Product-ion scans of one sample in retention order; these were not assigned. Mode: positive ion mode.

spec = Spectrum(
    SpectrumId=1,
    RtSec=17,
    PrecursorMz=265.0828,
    mz=[73.0266,77.0047,84.0427,119.0138,120.0169,121.0084,122.0702,130.0469,134.0606,138.0486,144.0450],
    h=[5,3,31,100,2,4,4,11,4,3,2]
)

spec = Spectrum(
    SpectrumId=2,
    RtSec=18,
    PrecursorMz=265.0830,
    mz=[73.0266,74.9885,77.0045,84.0429,90.0353,119.0137,120.0168,121.0097,130.0477,138.0524,202.0512],
    h=[4,3,3,38,2,100,3,5,13,3,3]
)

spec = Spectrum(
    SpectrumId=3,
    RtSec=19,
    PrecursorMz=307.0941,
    mz=[84.0430,85.0458,88.0380,102.0526,118.0837,120.0078,125.0680,130.0472,130.0822,131.0512,137.0119,141.0404,153.0640,154.0468,156.0643,161.0252,168.0493,171.0735,173.0895,186.0602,200.0528,203.0233,204.0724,217.0786,249.0289,266.0528],
    h=[40,2,9,4,2,2,3,100,3,5,18,4,4,27,3,2,5,8,2,6,8,7,11,11,5,7]
)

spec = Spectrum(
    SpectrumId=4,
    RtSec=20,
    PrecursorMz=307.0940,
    mz=[84.0429,88.0376,102.0526,120.0089,125.0690,130.0475,131.0504,136.0368,137.0114,141.0410,144.0625,153.0629,154.0472,155.0519,156.0620,161.0240,163.0399,168.0505,171.0738,173.0880,186.0611,199.0684,200.0526,203.0229,204.0718,217.0795,249.0279,266.0537],
    h=[51,7,5,2,2,100,4,2,16,2,2,3,32,2,3,2,2,3,10,2,6,2,7,6,9,11,4,7]
)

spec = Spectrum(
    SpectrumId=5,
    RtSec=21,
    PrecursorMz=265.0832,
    mz=[73.0275,77.0046,84.0431,90.0356,102.0529,119.0138,120.0168,121.0101,130.0475,136.0592,202.0514],
    h=[4,3,33,2,2,100,3,4,12,24,2]
)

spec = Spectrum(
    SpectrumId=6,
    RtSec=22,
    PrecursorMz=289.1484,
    mz=[70.0646,95.0582,97.0745,98.0582,112.0843,114.0524,114.1004,115.0369,115.0838,116.0682,130.0952,138.0891,140.0739,145.0283,158.0904,166.0833,168.0989,175.1166,184.0939,188.0355,208.1061,211.1053,212.0896,226.1175,230.1002,236.0999,254.1108,289.1485],
    h=[26,16,12,8,33,30,7,15,13,53,37,14,12,7,39,47,10,100,7,14,8,22,32,14,18,7,13,55]
)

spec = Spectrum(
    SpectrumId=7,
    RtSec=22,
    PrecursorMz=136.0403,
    mz=[91.0525,92.0224,92.0494,94.0401,103.0523,107.0480,119.0323,120.0350,121.0627,134.0937],
    h=[30,6,11,8,5,17,100,9,7,9]
)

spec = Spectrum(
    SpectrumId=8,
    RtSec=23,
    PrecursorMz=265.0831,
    mz=[73.0276,77.0044,84.0430,90.0355,119.0138,120.0167,121.0099,130.0476,136.0591,202.0502],
    h=[5,3,32,2,100,4,4,12,10,2]
)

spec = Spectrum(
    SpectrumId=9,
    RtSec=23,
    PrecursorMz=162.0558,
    mz=[58.9961,73.0092,74.0064,94.0640,99.0265,100.0732,116.0506,119.0138,120.0778,121.0169,145.0262,146.0796],
    h=[20,100,21,10,15,6,9,18,17,7,18,6]
)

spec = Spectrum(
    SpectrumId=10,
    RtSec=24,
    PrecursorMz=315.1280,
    mz=[70.0643,72.0796,97.0264,97.0744,98.0579,99.0418,112.0852,114.0998,120.0781,122.0937,124.0374,124.1092,130.0954,138.0889,140.1051,141.1105,149.1053,150.0886,164.1170,166.0835,167.1154,168.0992,169.1024,183.1098,210.0735,210.1219,212.0886,227.1484],
    h=[21,3,5,6,7,9,5,25,5,30,5,4,6,4,20,4,5,24,3,29,3,100,8,8,6,4,27,4]
)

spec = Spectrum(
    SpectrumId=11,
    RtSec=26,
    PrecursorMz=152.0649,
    mz=[77.0371,78.0335,79.0528,91.0508,94.0632,96.0422,104.0464,105.0428,106.0632,107.0677,110.0312,124.0733,135.0279,137.1049,147.0881,150.0866],
    h=[5,7,18,2,3,5,2,10,100,3,2,43,8,2,2,2]
)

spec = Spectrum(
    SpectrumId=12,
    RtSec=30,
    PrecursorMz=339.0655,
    mz=[84.0430,86.0587,98.0581,114.0535,116.0692,119.0134,120.0110,120.0784,126.0523,129.0637,130.0477,142.0311,144.0630,156.0624,158.0240,159.0561,162.0572,173.0898,186.0198,188.0350,191.0352,199.0665,203.0472,205.0626,208.0791,233.1038,249.0498,250.0676],
    h=[35,8,16,15,7,50,11,8,19,9,100,8,51,9,6,7,7,25,15,27,15,18,7,20,10,7,24,7]
)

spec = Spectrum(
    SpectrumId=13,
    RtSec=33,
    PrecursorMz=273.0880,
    mz=[73.0097,83.0583,84.0424,99.0261,112.0848,116.0678,120.0776,124.0189,125.0698,129.0635,130.0492,130.0685,138.0531,139.0299,141.0456,145.0303,153.0647,155.0755,166.0703,168.0540,185.0345,187.0503,199.0708,213.0303,227.0827,227.1446,231.0412,273.0861],
    h=[19,20,3,4,3,6,4,4,3,100,3,3,3,11,14,36,9,3,3,3,21,20,6,2,6,7,7,13]
)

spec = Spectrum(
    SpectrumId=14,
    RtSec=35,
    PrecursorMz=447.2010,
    mz=[112.0847,115.0848,116.0506,116.0689,130.0945,158.0899,170.0888,175.1162,176.1188,182.0605,186.0666,210.0837,214.0622,227.1124,242.0566,255.0783,256.1097,273.0873,284.1035,301.1304,318.1569,319.1604,355.1707,356.1550,402.1781,429.1894,430.1740,447.2003],
    h=[9,7,11,16,8,26,10,95,9,7,9,9,30,9,37,7,15,7,33,13,69,13,6,15,9,12,15,100]
)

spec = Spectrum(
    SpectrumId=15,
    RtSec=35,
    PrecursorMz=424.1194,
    mz=[84.0431,90.0357,101.0036,124.0391,129.0635,130.0464,140.0309,142.0292,147.0745,156.0446,160.0384,170.0238,178.0504,188.0350,189.0359,190.0156,201.0642,202.0490,205.0615,219.0772,237.0099,247.0715,248.0722,254.0359,321.0971,334.1025,383.0784,384.0881],
    h=[14,68,59,10,18,34,13,8,14,14,9,12,10,100,13,27,11,8,34,20,68,60,8,30,23,19,24,8]
)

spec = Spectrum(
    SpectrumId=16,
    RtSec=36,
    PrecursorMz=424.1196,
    mz=[84.0424,90.0360,101.0033,119.0136,120.0791,124.0386,129.0646,129.0976,130.0476,130.0843,147.0739,147.1098,156.0450,160.0409,170.0266,188.0353,189.0384,190.0147,205.0613,219.0770,231.1118,237.0099,247.0707,254.0370,294.1764,321.1012,334.1044,383.0783],
    h=[17,89,60,15,57,25,14,16,49,21,12,37,15,13,13,100,12,27,38,34,11,64,52,21,14,33,16,25]
)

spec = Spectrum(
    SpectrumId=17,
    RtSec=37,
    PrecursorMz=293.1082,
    mz=[84.0426,100.0384,103.9729,112.0855,118.9963,120.9911,130.0479,130.0622,130.0938,132.0407,132.0780,145.0305,146.0585,149.0550,156.0638,158.0582,160.0726,160.1104,161.1104,175.1158,184.0579,188.0714,190.0869,199.0830,202.1206,205.0959,245.0894,247.1400],
    h=[11,8,27,8,100,10,9,13,17,14,16,14,16,11,11,37,28,10,9,17,15,10,9,18,8,9,12,11]
)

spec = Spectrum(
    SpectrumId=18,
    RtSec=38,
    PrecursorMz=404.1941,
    mz=[87.0762,112.0859,114.0504,119.0675,128.0797,130.0937,145.0293,146.0904,158.0894,159.1001,164.0695,175.1170,189.0420,191.0896,199.1528,202.1004,211.1055,232.0977,236.0977,243.1424,244.1448,254.1095,271.1394,301.1718,314.1729,363.1549,364.1572,365.1581],
    h=[6,6,6,4,6,3,6,3,5,8,8,26,8,5,8,6,3,4,3,30,7,4,5,3,3,100,17,6]
)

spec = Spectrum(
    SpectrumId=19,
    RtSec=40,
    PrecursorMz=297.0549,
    mz=[74.0052,78.9655,84.0429,85.0478,102.0552,110.0691,120.0087,121.0092,122.0059,129.0637,130.0302,130.0476,131.0504,149.0564,150.9857,152.9809,153.0638,168.0123,176.0359,186.0192,199.0689,203.0468,205.0947,206.0934,232.0244,234.0224,249.0501,280.0274],
    h=[7,57,63,4,3,9,45,4,11,4,10,33,3,4,100,8,4,22,6,19,5,3,7,4,13,12,7,4]
)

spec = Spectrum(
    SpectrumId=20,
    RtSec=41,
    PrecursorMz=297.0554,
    mz=[74.0038,78.9658,80.9616,84.0430,85.0471,102.0525,120.0092,121.0127,122.0064,129.0634,130.0473,150.9853,151.9888,152.9819,153.0632,155.0571,155.0783,156.0642,158.0226,160.0036,168.0120,176.0337,186.0191,199.0684,203.0468,232.0257,234.0217,249.0506],
    h=[7,77,4,91,3,6,62,3,11,4,37,100,4,10,3,5,4,4,3,2,19,7,15,6,2,14,8,8]
)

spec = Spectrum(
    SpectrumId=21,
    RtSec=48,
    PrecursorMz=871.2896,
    mz=[145.0291,162.0559,274.0721,291.0988,292.1017,293.0970],
    h=[15,15,2,100,14,5]
)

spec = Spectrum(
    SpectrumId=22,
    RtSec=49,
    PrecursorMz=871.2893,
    mz=[145.0291,162.0558,274.0723,291.0987,292.1017,293.0968],
    h=[15,15,2,100,14,5]
)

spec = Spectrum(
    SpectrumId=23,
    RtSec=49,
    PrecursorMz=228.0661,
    mz=[70.0640,73.0093,94.0624,95.0592,120.0751,121.0741,136.0832,136.1004,138.0997,139.1007,145.0289,154.0954,156.0636,164.0681,182.0894,182.1263,183.0920,210.1270],
    h=[5,9,8,7,5,41,6,5,100,6,22,15,11,3,75,4,6,4]
)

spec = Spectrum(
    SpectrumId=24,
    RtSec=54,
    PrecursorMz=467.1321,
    mz=[84.0428,96.0450,97.0255,130.0472,134.0567,142.0475,145.0291,146.0330,162.0541,170.0795,178.0498,180.0646,188.0682,206.0431,208.0581,209.0596,214.0651,224.0539,225.0548,228.0663,242.0633,252.0463,270.0587,274.0724,288.0665,369.1100,431.1095,467.1284],
    h=[7,6,9,26,8,9,100,9,19,6,6,9,19,14,37,5,6,9,6,10,14,22,23,23,7,10,6,5]
)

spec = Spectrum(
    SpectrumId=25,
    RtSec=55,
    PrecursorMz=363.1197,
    mz=[73.0099,82.0634,84.0430,96.0424,98.0569,110.0577,114.0536,128.0685,130.0479,131.0498,140.0679,142.0477,145.0288,146.0300,147.0242,156.0625,157.0660,162.0560,170.0667,174.0559,182.0223,183.0728,186.0746,188.0672,228.0664,274.0721,283.1145,303.0978],
    h=[9,5,15,2,3,12,15,33,18,3,4,20,84,4,4,100,9,6,2,8,3,8,3,6,8,5,3,4]
)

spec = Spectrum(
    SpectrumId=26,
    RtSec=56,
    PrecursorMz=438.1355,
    mz=[104.0507,105.0561,122.0600,130.0485,131.0360,132.0507,142.0450,145.0312,146.0338,170.0607,178.0500,188.0685,192.0993,206.0682,208.0565,215.0843,216.0701,219.0762,220.0515,243.0801,261.0890,262.0897,268.0528,274.0721,288.1158,335.1151,348.1213,397.0945],
    h=[100,7,7,12,8,7,8,31,7,17,10,22,14,9,15,14,7,22,7,27,63,13,26,7,10,18,10,15]
)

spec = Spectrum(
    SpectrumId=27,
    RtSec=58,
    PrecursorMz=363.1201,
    mz=[73.0098,82.0635,84.0430,98.0574,110.0588,114.0526,128.0674,130.0477,137.0654,140.0691,142.0478,145.0288,146.0311,156.0637,157.0672,162.0560,174.0552,183.0742,186.0717,188.0711,228.0645,232.0464,254.0857,274.0736,283.1093,303.1005,317.1165,347.1277],
    h=[7,3,15,5,10,33,26,22,3,6,34,100,4,73,5,7,13,13,6,5,3,5,4,7,6,4,3,3]
)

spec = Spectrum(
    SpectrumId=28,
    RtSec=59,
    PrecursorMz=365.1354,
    mz=[73.0099,84.0431,96.0430,98.0597,110.0570,114.0523,128.0677,129.0717,130.0475,132.0069,140.0676,142.0468,145.0288,146.0322,147.0261,156.0630,157.0675,162.0559,174.0566,183.0745,186.0718,212.0322,228.0674,274.0760,283.1100,303.0983,317.1153,347.1269],
    h=[6,15,4,7,9,38,16,4,24,3,4,36,100,8,4,56,6,7,15,8,3,3,4,6,6,6,3,4]
)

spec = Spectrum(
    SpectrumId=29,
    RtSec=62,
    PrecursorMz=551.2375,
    mz=[84.0431,86.0951,130.0476,132.0993,133.1019,145.0289,146.0329,147.0239,162.0561,163.0607,170.0803,198.1111,199.1143,228.0670,230.0803,243.1358,244.1153,245.1188,261.1425,262.1457,274.0704,291.0983,292.1002,293.1013],
    h=[4,10,16,46,3,82,6,3,39,3,2,14,2,10,2,2,17,3,100,18,6,56,8,3]
)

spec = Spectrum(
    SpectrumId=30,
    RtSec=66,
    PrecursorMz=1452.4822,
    mz=[145.0294,162.0559,291.0989,292.1020,293.0975,581.1941,582.1968,583.1934],
    h=[3,6,100,12,5,17,4,2]
)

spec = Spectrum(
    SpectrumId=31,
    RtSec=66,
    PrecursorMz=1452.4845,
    mz=[145.0291,162.0560,291.0989,292.1020,293.0974,581.1942,582.1964],
    h=[3,6,100,12,5,16,4]
)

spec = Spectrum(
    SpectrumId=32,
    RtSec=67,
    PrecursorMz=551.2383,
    mz=[84.0454,86.0949,99.0263,130.0477,132.0999,133.1014,145.0293,146.0322,147.0268,162.0559,163.0585,168.0643,182.0605,198.1102,228.0643,244.1159,261.1418,262.1453,274.0728,291.0985,292.1006,293.0940],
    h=[4,8,3,19,35,2,100,9,6,63,6,2,3,8,6,11,71,13,7,84,17,6]
)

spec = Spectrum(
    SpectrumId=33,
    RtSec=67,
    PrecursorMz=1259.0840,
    mz=[145.0292,162.0558,291.0988,292.1017,293.0968,581.1944,582.1969],
    h=[5,9,100,12,5,10,3]
)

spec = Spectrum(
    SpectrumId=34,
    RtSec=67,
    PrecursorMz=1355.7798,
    mz=[145.0292,162.0558,291.0988,292.1016,293.0967,581.1940,582.1955],
    h=[5,9,100,13,5,15,4]
)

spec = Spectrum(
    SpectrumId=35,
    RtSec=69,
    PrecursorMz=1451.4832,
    mz=[145.0291,162.0558,291.0989,292.1018,293.0968,581.1941,582.1973],
    h=[2,5,100,13,5,15,4]
)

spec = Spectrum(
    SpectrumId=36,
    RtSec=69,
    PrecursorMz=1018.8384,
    mz=[145.0292,162.0559,291.0987,292.1016,293.0968],
    h=[6,13,100,13,5]
)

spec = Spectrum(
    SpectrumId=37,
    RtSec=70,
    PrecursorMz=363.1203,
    mz=[73.0100,82.0642,84.0430,110.0576,114.0524,128.0684,129.0715,130.0475,142.0477,145.0289,146.0327,147.0248,156.0627,157.0668,162.0540,228.0669,274.0723,317.1146,363.1252],
    h=[4,7,13,14,4,43,3,9,4,62,3,2,100,7,3,7,3,3,2]
)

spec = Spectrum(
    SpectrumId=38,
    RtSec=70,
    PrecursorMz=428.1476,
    mz=[120.0778,121.0820,130.0496,152.0341,186.0870,190.0799,232.0948,233.0977,235.1051,259.1002,277.1177,278.1228,364.1482],
    h=[100,10,3,3,6,3,5,3,12,3,9,4,4]
)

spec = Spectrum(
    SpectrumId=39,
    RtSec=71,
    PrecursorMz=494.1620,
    mz=[84.0429,99.0261,116.0515,130.0484,145.0289,146.0321,147.0265,162.0556,163.0590,164.0529,170.0786,182.0619,228.0685,274.0728,291.0992,292.1015,293.0972],
    h=[4,2,3,13,100,8,6,64,6,3,4,2,11,6,73,10,3]
)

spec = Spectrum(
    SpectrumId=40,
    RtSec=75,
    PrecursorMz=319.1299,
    mz=[73.0080,84.0424,84.0784,112.0739,113.0777,115.0383,130.0485,130.0848,143.0682,145.0287,156.0627,158.0787,159.0815,166.0825,175.1171],
    h=[6,18,6,100,4,9,12,10,3,42,3,73,5,3,6]
)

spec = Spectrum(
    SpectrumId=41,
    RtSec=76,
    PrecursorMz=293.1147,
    mz=[73.0099,84.0430,86.9882,99.0243,102.0525,104.9987,116.0514,118.0664,130.0477,145.0293,147.0448,148.0485,149.0413,162.0557],
    h=[3,35,12,3,2,19,2,4,12,29,100,5,3,2]
)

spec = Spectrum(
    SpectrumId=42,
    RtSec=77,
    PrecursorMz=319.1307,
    mz=[73.0099,84.0426,112.0736,113.0769,114.0535,115.0358,130.0459,130.0833,143.0692,145.0282,146.0306,158.0794,159.0818,162.0557,175.1183,188.0335,205.9907,208.0982,212.0864,228.0652,317.1783],
    h=[7,14,100,7,6,8,12,12,6,35,3,72,8,3,6,3,4,3,3,4,5]
)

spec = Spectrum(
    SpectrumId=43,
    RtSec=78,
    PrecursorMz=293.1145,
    mz=[84.0430,85.0460,86.9885,102.0532,104.9987,118.0664,130.0473,145.0293,147.0449,148.0483,149.0407],
    h=[31,2,12,2,17,4,9,15,100,5,3]
)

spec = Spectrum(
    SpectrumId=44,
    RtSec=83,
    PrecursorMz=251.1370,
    mz=[70.0648,79.0528,86.0587,91.0553,103.0519,104.0556,107.0464,120.0787,121.0616,121.0843,128.0467,131.0468,132.0793,146.0579,146.0909,149.0571,166.0834,170.0945,188.1047,189.1088,234.1100,235.1146],
    h=[3,4,7,3,29,3,14,68,2,3,8,19,3,15,3,4,3,10,100,10,16,4]
)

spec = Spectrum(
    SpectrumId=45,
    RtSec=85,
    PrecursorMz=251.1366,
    mz=[79.0528,86.0593,103.0530,104.0554,107.0477,120.0783,121.0637,121.0822,128.0476,129.0492,130.0608,131.0465,146.0572,147.0618,149.0586,160.1102,166.0848,170.0935,188.1048,189.1079,208.1410,234.1109],
    h=[2,5,25,4,15,75,4,4,10,2,3,15,19,2,4,3,4,16,100,12,2,21]
)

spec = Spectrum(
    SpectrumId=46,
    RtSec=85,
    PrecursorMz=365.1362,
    mz=[73.0105,84.0421,96.0423,98.0600,99.0241,114.0525,115.0587,128.0687,130.0487,140.0669,142.0480,143.0524,145.0291,146.0328,147.0258,156.0641,157.0665,162.0556,168.0657,174.0565,186.0712,228.0655,249.0494,254.0815,257.0942,274.0709,283.1038,303.0985],
    h=[6,21,3,4,4,37,5,10,23,13,50,4,100,4,6,24,3,18,4,18,8,5,3,3,4,7,4,7]
)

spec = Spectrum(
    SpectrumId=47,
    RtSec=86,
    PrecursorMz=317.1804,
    mz=[70.0635,87.0417,95.0574,112.0838,114.0520,114.1006,115.0363,115.0830,116.0685,130.0947,138.0875,140.0766,143.0679,144.0991,158.0887,166.0838,175.1161,186.1207,203.1477,208.1066,211.1044,212.0896,226.1174,240.1209,254.1087,254.1472,258.1317,317.1804],
    h=[24,19,22,38,27,14,69,15,20,16,21,14,39,45,30,99,53,48,59,15,29,22,17,57,15,19,17,100]
)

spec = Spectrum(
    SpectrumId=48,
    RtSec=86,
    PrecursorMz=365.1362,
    mz=[68.0541,73.0094,84.0441,96.0443,98.0590,99.0243,114.0529,115.0559,116.0520,130.0472,131.0519,138.0458,140.0683,142.0481,145.0285,146.0325,156.0637,160.0570,162.0565,168.0630,174.0550,186.0723,228.0653,254.0766,283.1064,303.0988,347.1302],
    h=[5,6,14,5,8,7,43,4,3,25,5,4,5,44,100,6,9,3,8,3,16,4,6,5,7,9,3]
)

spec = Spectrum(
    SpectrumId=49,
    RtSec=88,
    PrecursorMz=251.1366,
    mz=[79.0527,86.0586,103.0523,107.0475,120.0785,121.0614,121.0816,128.0473,131.0466,146.0577,149.0578,160.1081,166.0829,170.0938,171.0968,188.1045,189.1081,234.1098,235.1135],
    h=[2,5,28,14,73,3,3,11,18,20,4,2,3,17,2,100,9,20,3]
)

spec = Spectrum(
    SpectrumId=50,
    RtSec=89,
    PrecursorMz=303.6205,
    mz=[73.0100,84.0427,102.9653,116.0685,130.0519,144.0623,145.0292,145.0645,146.0318,153.0637,155.0797,156.0632,162.0573,171.0731,199.0690,228.0701],
    h=[11,42,2,7,4,38,100,2,6,4,4,4,2,3,4,3]
)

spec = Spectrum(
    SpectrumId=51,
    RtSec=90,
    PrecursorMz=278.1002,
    mz=[79.0524,93.0672,103.0523,104.0549,105.0662,107.0475,117.0670,118.0622,120.0783,121.0610,128.0468,130.0483,131.0467,143.0729,144.0747,146.0580,149.0583,156.0789,158.0957,168.0768,185.1052,186.0888,187.0912,204.0999,231.1104,232.0943,233.0972,278.1017],
    h=[7,3,68,5,4,23,4,3,31,6,15,5,24,6,3,16,4,5,4,11,10,47,4,4,9,100,9,10]
)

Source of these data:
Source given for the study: food metagenome
MS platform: maXis
Method: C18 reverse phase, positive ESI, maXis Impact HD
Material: food
Extract: ethanol-water
Title: GFOP - Food - Plate1-26;28
Keywords: Food, Global FoodOmics, GFOP, Beverage
